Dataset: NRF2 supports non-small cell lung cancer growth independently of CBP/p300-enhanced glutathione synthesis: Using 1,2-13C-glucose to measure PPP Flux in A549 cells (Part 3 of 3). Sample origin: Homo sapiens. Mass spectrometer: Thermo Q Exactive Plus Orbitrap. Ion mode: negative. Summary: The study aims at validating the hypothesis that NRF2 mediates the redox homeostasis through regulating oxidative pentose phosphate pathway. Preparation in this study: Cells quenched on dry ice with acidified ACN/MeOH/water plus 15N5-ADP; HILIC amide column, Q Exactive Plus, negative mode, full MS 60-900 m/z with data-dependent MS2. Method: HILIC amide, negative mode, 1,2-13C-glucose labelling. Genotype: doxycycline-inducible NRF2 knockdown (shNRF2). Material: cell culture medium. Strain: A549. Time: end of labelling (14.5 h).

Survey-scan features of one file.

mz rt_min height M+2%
99.925 0.12 1.5e5 -
117.019 0.13 1.0e6 -
91.029 0.13 1.0e6 -
144.043 0.13 4.1e5 -
122.035 0.13 3.9e5 -
93.008 0.13 3.8e5 -
143.035 0.13 3.7e5 -
157.051 0.13 3.6e5 -
120.056 0.13 2.6e5 -
134.035 0.13 2.4e5 -
170.046 0.13 1.7e5 -
156.030 0.13 1.7e5 -
169.051 0.13 1.2e5 -
154.027 0.13 9.4e4 -
105.988 0.14 1.0e6 -
85.998 0.14 7.6e5 -
123.901 0.14 7.0e5 -
125.899 0.14 3.7e5 -
129.990 0.14 2.7e5 -
143.990 0.14 1.2e5 -
66.009 0.14 1.1e5 -
114.935 0.14 1.4e6 -
127.000 0.14 1.2e6 -
337.906 0.14 1.2e6 -
116.933 0.14 5.8e5 -
339.904 0.14 4.8e5 -
115.039 0.14 3.6e5 -
137.023 0.14 3.2e5 -
201.025 0.14 2.5e5 -
213.055 0.14 2.4e5 -
132.867 0.14 2.1e5 -
95.024 0.14 2.0e5 -
75.008 0.14 1.9e5 -
232.975 0.14 1.8e5 -
110.024 0.14 1.7e5 -
249.096 0.14 1.7e5 -
145.049 0.14 1.6e5 -
114.018 0.14 1.6e5 -
112.014 0.14 1.5e5 -
112.998 0.14 1.5e5 -
74.023 0.14 1.4e5 -
147.946 0.14 1.3e5 -
126.055 0.14 1.2e5 -
148.906 0.14 1.2e5 -
305.082 0.14 1.2e5 -
72.992 0.14 1.1e5 -
116.034 0.14 1.1e5 -
103.039 0.14 1.0e5 -
138.019 0.14 1.0e5 -
128.009 0.14 8.4e4 -
247.844 0.14 8.4e4 -
119.034 0.15 9.1e5 -
202.987 0.15 7.4e5 -
248.848 0.15 4.4e5 -
348.870 0.15 1.4e5 -
137.009 0.15 1.4e5 -
180.839 0.15 1.3e5 -
111.019 0.15 1.2e5 -
113.034 0.15 1.1e5 -
259.936 0.15 9.8e4 -
187.061 0.15 8.2e4 -
178.842 0.15 1.6e5 -
129.091 0.16 4.4e5 -
223.019 0.16 1.5e5 -
176.843 0.16 1.4e5 -
257.939 0.17 2.8e5 -
134.046 0.17 1.3e6 -
130.991 0.17 1.2e6 -
248.984 0.17 6.0e5 -
390.848 0.17 2.0e5 -
134.864 0.17 1.5e5 -
139.998 0.17 1.4e5 -
147.011 0.17 1.3e5 -
154.050 0.17 9.9e4 -
266.078 0.17 9.5e4 -
235.953 0.18 1.1e6 -
249.100 0.18 5.1e5 -
169.877 0.18 3.4e5 -
96.008 0.18 2.9e5 -
278.001 0.18 2.4e5 -
109.040 0.18 1.7e5 -
197.093 0.18 1.5e5 -
370.916 0.18 1.4e5 -
248.952 0.18 1.3e5 -
99.044 0.18 1.3e5 -
148.969 0.18 1.1e5 -
295.085 0.18 8.6e4 -
73.028 0.18 1.1e6 -
87.044 0.18 9.9e5 -
135.019 0.18 3.0e5 -
85.028 0.18 2.5e5 -
171.873 0.18 1.6e5 -
116.968 0.18 1.2e5 -
141.091 0.18 1.2e5 -
369.097 0.18 9.6e4 -
313.931 0.19 4.2e5 -
99.019 0.19 1.7e5 -
248.998 0.19 1.0e5 -
142.050 0.19 9.0e4 -
125.035 0.19 8.3e4 -
123.055 0.19 2.7e5 -
188.971 0.19 1.8e5 -
354.086 0.19 1.2e5 -
290.894 0.19 1.2e5 -
471.943 0.19 1.1e5 -
113.034 0.19 1.1e5 -
284.990 0.19 8.0e4 -
179.037 0.20 8.7e5 -
167.877 0.20 4.4e5 -
62.243 0.20 2.9e5 -
86.023 0.20 2.8e5 -
156.944 0.20 1.7e5 -
154.946 0.20 1.7e5 -
127.075 0.20 1.5e5 -
110.035 0.20 1.2e5 -
153.030 0.20 1.2e5 -
315.928 0.20 9.0e4 -
211.170 0.20 8.3e4 -
130.991 0.20 8.5e5 -
119.946 0.20 2.0e5 -
127.039 0.20 1.3e5 -
94.029 0.20 1.1e5 -
112.954 0.20 1.0e5 -
248.948 0.20 8.5e4 -
248.846 0.20 5.2e5 -
68.013 0.20 2.2e5 -
248.994 0.20 1.5e5 -
111.008 0.20 1.4e5 -
135.050 0.20 1.2e5 -
124.039 0.20 1.1e5 -
100.039 0.20 9.6e4 -
130.094 0.20 8.9e4 -
135.970 0.21 1.0e6 -
72.008 0.21 3.5e5 -
128.034 0.21 1.4e5 -
116.923 0.21 1.4e5 -
87.019 0.21 8.4e4 -
100.932 0.21 4.7e5 -
101.060 0.22 9.5e5 -
129.091 0.22 7.8e5 -
71.013 0.22 2.1e5 -
302.055 0.22 1.7e5 -
100.003 0.22 1.2e5 -
119.034 0.22 1.4e6 -
169.086 0.23 9.3e4 -
298.060 0.23 8.3e4 -
134.046 0.23 1.2e6 -
85.003 0.23 5.3e5 -
249.100 0.23 5.2e5 -
149.994 0.23 1.7e5 -
398.124 0.23 1.1e5 -
270.889 0.23 9.7e4 -
391.909 0.23 8.1e4 -
115.075 0.24 8.7e5 -
113.023 0.24 1.1e5 -
158.126 0.24 8.2e4 -
61.019 0.24 1.8e5 -
248.952 0.24 1.4e5 -
248.948 0.24 1.1e5 -
249.002 0.24 1.0e5 -
112.003 0.24 8.4e4 -
99.925 0.25 2.8e5 -
113.060 0.25 1.1e5 -
116.034 0.25 9.4e4 -
119.034 0.26 1.5e6 -
180.041 0.26 8.4e4 -
248.986 0.26 7.0e5 -
237.952 0.27 1.3e5 -
105.045 0.27 1.2e5 -
134.046 0.27 9.6e5 -
99.924 0.27 2.2e5 -
129.091 0.27 7.1e5 -
248.846 0.27 5.3e5 -
116.923 0.28 1.5e5 -
87.019 0.28 9.5e4 -
118.932 0.28 2.1e5 -
101.023 0.29 2.1e5 -
116.968 0.29 1.6e5 -
248.952 0.29 1.3e5 -
62.003 0.29 1.3e5 -
82.040 0.29 1.2e5 -
249.100 0.30 5.5e5 -
248.998 0.30 1.0e5 -
97.040 0.30 1.4e5 -
91.029 0.31 7.2e5 -
147.011 0.31 1.7e5 -
140.985 0.32 5.0e5 -
425.124 0.32 1.6e5 -
116.923 0.32 1.4e5 -
248.847 0.32 5.3e5 -
99.924 0.32 2.6e5 -
87.008 0.32 1.6e5 -
155.107 0.32 1.2e5 -
248.994 0.33 1.7e5 -
114.933 0.33 1.1e6 -
348.043 0.33 1.2e5 -
134.046 0.34 1.1e6 -
196.994 0.34 3.0e5 -
125.042 0.34 1.6e5 -
328.071 0.34 1.2e5 -
